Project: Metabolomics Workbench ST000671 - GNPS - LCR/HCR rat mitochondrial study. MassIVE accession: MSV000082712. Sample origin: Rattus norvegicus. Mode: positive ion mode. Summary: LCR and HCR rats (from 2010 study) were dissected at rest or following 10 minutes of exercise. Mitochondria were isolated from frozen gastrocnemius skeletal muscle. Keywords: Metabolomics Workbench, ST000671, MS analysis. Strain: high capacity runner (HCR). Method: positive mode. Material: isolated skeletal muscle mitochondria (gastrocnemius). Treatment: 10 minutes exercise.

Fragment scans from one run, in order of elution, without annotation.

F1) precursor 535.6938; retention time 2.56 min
#1 57.0734	97
#2 89.0621	121
#3 100.1140	359
#4 101.1204	128
#5 133.0853	74
#6 233.1987	195
#7 279.2214	107
#8 280.2306	71
#9 318.1903	152
#10 405.2387	129
#11 518.3356	242
#12 518.3594	586
#13 518.3890	534
#14 535.6998	1000

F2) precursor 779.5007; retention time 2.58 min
#1 133.0788	11
#2 143.1177	35
#3 143.1542	221
#4 277.2155	25
#5 321.2427	13
#6 337.7108	18
#7 359.7199	14
#8 561.3156	12
#9 590.3972	12
#10 719.3007	148
#11 762.5606	27
#12 770.9958	37
#13 777.0203	21
#14 779.5063	1000

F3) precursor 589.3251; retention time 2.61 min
#1 57.0712	22
#2 59.0648	130
#3 89.0605	7
#4 165.0915	20
#5 177.1047	10
#6 572.4253	64
#7 589.3235	1000

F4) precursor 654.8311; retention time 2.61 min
#1 337.0230	58
#2 393.0853	51
#3 469.1176	35
#4 525.1796	168
#5 581.2413	582
#6 582.2453	45
#7 637.3035	1000
#8 638.3081	223

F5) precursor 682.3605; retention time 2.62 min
#1 469.1187	7
#2 525.1761	31
#3 581.2368	130
#4 581.2730	7
#5 637.3087	207
#6 680.1777	12
#7 682.3600	1000

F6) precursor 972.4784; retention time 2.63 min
#1 525.1782	27
#2 581.2395	175
#3 637.3043	1000
#4 638.3063	51
#5 654.3295	228
#6 972.4760	142

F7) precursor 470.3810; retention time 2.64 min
#1 121.0627	33
#2 121.0706	33
#3 165.0906	83
#4 209.1166	58
#5 271.1440	49
#6 271.1580	219
#7 309.2137	87
#8 327.2143	437
#9 341.2229	55
#10 383.2564	58
#11 383.2758	58
#12 397.2910	139
#13 453.3562	477
#14 470.3861	1000

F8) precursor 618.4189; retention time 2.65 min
#1 88.0784	127
#2 88.1132	1000
#3 119.0847	193
#4 133.0669	128
#5 233.1889	83
#6 247.2032	427
#7 263.1234	110
#8 355.2163	170
#9 397.1937	108
#10 477.3488	103
#11 477.3646	134
#12 531.2767	763
#13 601.4011	117
#14 601.4533	183

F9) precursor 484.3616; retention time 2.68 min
#1 89.0647	20
#2 121.0644	31
#3 133.0847	15
#4 147.0780	14
#5 165.0903	50
#6 177.1257	19
#7 227.1301	13
#8 271.1550	275
#9 299.1501	101
#10 327.2140	106
#11 355.2145	67
#12 383.2850	22
#13 411.2722	41
#14 484.3614	1000

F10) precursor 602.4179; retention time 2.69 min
#1 133.0873	102
#2 203.1059	130
#3 221.1482	100
#4 403.2365	126
#5 459.2942	136
#6 473.3135	112
#7 482.1609	96
#8 501.3283	121
#9 515.3538	95
#10 529.3760	182
#11 537.8392	94
#12 585.3855	161
#13 585.4343	678
#14 602.4199	1000

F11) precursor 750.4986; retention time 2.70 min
#1 133.0856	35
#2 175.0987	18
#3 177.1138	24
#4 277.2156	14
#5 511.3262	15
#6 621.4225	13
#7 634.4138	18
#8 635.4262	28
#9 678.4454	33
#10 722.4619	25
#11 732.5333	32
#12 733.5361	56
#13 741.9824	38
#14 750.5021	1000

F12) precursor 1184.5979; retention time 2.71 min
#1 119.0859	35
#2 307.1168	25
#3 397.1970	48
#4 411.1810	47
#5 531.2719	1000
#6 548.3024	61
#7 581.2431	26
#8 637.3016	298
#9 654.3288	77
#10 1184.5950	424

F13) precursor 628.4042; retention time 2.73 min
#1 233.1878	70
#2 277.2086	25
#3 628.4108	1000

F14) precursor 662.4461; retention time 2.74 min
#1 89.0610	22
#2 133.0864	31
#3 177.1103	29
#4 233.1902	21
#5 259.2018	20
#6 275.2372	22
#7 277.2133	25
#8 344.3029	19
#9 441.2685	18
#10 531.2753	22
#11 552.2552	46
#12 645.4893	64
#13 653.9288	62
#14 662.4463	1000

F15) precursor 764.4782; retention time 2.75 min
#1 133.0889	11
#2 165.0866	14
#3 175.0998	15
#4 177.1133	15
#5 221.1441	21
#6 233.1949	17
#7 249.0989	31
#8 259.2104	18
#9 277.2205	65
#10 303.2366	19
#11 321.2301	15
#12 747.5090	38
#13 747.5411	11
#14 764.4856	1000

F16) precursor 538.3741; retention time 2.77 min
#1 184.0685	42
#2 184.0737	53
#3 270.1418	26
#4 283.2639	13
#5 464.7849	33
#6 520.3841	142
#7 538.3806	1000

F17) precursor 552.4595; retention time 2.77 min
#1 89.0610	47
#2 100.1119	114
#3 119.0883	48
#4 133.0854	139
#5 277.2212	133
#6 381.1960	46
#7 431.2623	49
#8 487.3318	91
#9 487.8335	98
#10 526.3511	95
#11 535.2956	123
#12 543.3879	83
#13 543.8604	55
#14 552.4561	1000

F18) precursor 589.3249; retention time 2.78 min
#1 57.0739	7
#2 59.0627	190
#3 131.0697	5
#4 165.0881	15
#5 193.1244	8
#6 233.1827	9
#7 277.2170	27
#8 353.2228	8
#9 459.3014	10
#10 589.3223	1000

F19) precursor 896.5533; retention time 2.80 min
#1 133.0842	53
#2 177.1040	38
#3 375.3244	37
#4 376.3300	28
#5 377.3506	83
#6 878.6225	118
#7 879.6240	198
#8 896.5594	1000

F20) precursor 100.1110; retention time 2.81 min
#1 53.0413	42
#2 54.8912	27
#3 55.0573	1000
#4 83.0861	842
#5 100.1137	843

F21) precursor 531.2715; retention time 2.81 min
#1 91.0534	13
#2 117.0705	16
#3 119.0851	496
#4 133.0641	109
#5 135.0803	17
#6 235.1445	40
#7 237.1635	14
#8 243.1014	23
#9 263.1281	85
#10 307.1159	50
#11 397.1991	86
#12 411.1758	66
#13 529.5799	14
#14 531.2725	1000

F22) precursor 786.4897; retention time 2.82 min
#1 88.1150	8
#2 121.0649	9
#3 133.0887	14
#4 147.0765	10
#5 177.1204	9
#6 184.0764	7
#7 191.1017	8
#8 233.1864	22
#9 277.2203	24
#10 488.3428	9
#11 498.8080	18
#12 657.2383	8
#13 769.3427	11
#14 786.4911	1000

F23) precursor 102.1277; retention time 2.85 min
#1 58.0688	18
#2 60.0472	324
#3 60.0836	170
#4 74.1000	11
#5 102.1298	1000

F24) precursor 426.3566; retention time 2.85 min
#1 89.0603	41
#2 100.1102	37
#3 121.0620	64
#4 133.0832	17
#5 139.0690	34
#6 165.0950	161
#7 227.1260	627
#8 227.1472	44
#9 297.2078	258
#10 339.2523	151
#11 353.2680	54
#12 409.3210	59
#13 409.3338	88
#14 426.3598	1000

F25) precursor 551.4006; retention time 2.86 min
#1 57.0722	42
#2 121.0634	57
#3 133.0853	44
#4 165.0955	30
#5 175.0993	21
#6 177.1138	24
#7 177.1291	21
#8 209.1161	34
#9 235.1318	36
#10 277.2177	66
#11 430.7617	133
#12 486.8254	199
#13 542.8899	111
#14 551.3995	1000

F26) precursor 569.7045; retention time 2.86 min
#1 57.0739	37
#2 59.0646	19
#3 89.0604	47
#4 121.0589	95
#5 133.0842	57
#6 147.0772	15
#7 149.0996	60
#8 209.1174	53
#9 277.2208	62
#10 370.2545	71
#11 569.7062	1000

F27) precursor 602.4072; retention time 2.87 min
#1 133.0857	23
#2 159.0786	56
#3 165.0945	22
#4 203.1056	404
#5 233.1817	34
#6 277.2066	31
#7 279.1347	14
#8 347.2363	26
#9 389.3618	17
#10 391.2657	50
#11 473.2519	49
#12 585.3794	320
#13 585.4501	68
#14 602.4034	1000

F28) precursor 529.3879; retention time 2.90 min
#1 57.0720	55
#2 89.0593	27
#3 133.0860	67
#4 177.1088	41
#5 209.1146	27
#6 277.2191	53
#7 315.1805	28
#8 400.2872	31
#9 408.7488	68
#10 409.2690	42
#11 464.8108	132
#12 512.3964	47
#13 520.8727	73
#14 529.3882	1000

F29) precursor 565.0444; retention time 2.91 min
#1 57.0721	39
#2 89.0646	27
#3 121.0643	47
#4 147.0787	25
#5 149.0951	15
#6 163.1100	47
#7 177.1124	11
#8 209.1203	12
#9 233.1860	77
#10 277.2155	113
#11 343.2133	15
#12 347.2519	31
#13 547.3055	38
#14 565.0433	1000

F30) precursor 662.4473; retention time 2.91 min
#1 133.0841	47
#2 175.0927	25
#3 177.1107	33
#4 277.2150	27
#5 321.2408	33
#6 459.2727	29
#7 532.4009	29
#8 546.3660	33
#9 547.3787	50
#10 620.4329	24
#11 645.4722	66
#12 653.9223	28
#13 653.9501	56
#14 662.4445	1000
